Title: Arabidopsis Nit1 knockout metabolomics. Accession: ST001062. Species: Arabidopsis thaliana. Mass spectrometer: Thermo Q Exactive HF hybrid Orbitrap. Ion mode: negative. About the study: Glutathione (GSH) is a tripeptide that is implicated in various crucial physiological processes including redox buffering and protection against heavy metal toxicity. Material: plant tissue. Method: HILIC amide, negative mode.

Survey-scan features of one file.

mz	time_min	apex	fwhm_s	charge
302.1472	9.75	3.8e5	2	-
469.0330	9.76	6.6e5	2	1
667.1272	9.76	4.5e5	2	-
447.0042	9.77	5.7e5	2	-
113.9354	9.77	3.6e5	2	-
372.9671	9.77	2.9e5	2	-
114.9319	9.78	2.2e6	2	-
334.9751	9.78	2.0e6	3	1
375.0176	9.78	5.7e5	3	1
322.9751	9.78	4.7e5	3	1
308.9958	9.78	3.4e5	3	-
96.9684	9.79	1.4e6	5	-
89.0232	9.80	3.9e5	8	-
269.0547	9.81	2.3e6	3	1
129.0183	9.81	1.1e6	4	1
132.0292	9.81	9.8e5	8	1
205.0349	9.81	3.4e5	4	1
210.0333	9.81	3.1e5	4	-
643.1741	9.81	8.3e5	3	1
192.0225	9.82	6.3e5	5	1
293.0518	9.82	4.2e5	5	1
261.0730	9.83	2.4e6	5	1
606.0754	9.83	1.1e6	2	1
111.0076	9.83	3.0e5	5	-
209.0299	9.84	4.3e6	5	-
146.9650	9.84	9.0e5	4	-
184.9850	9.84	6.7e5	4	-
302.1360	9.84	6.2e5	5	1
260.1253	9.84	5.0e5	2	-
289.1156	9.85	1.3e6	2	1
318.9978	9.85	9.0e5	2	-
79.9559	9.86	7.7e5	1	-
195.9264	9.87	4.3e6	3	-
97.9582	9.87	4.1e6	3	-
95.8029	9.87	5.4e5	5	-
178.9119	9.87	4.2e5	4	-
218.9049	9.87	3.8e5	2	-
259.8396	9.87	3.0e5	3	-
198.9182	9.87	7.1e5	3	-
98.1353	9.87	6.0e5	3	-
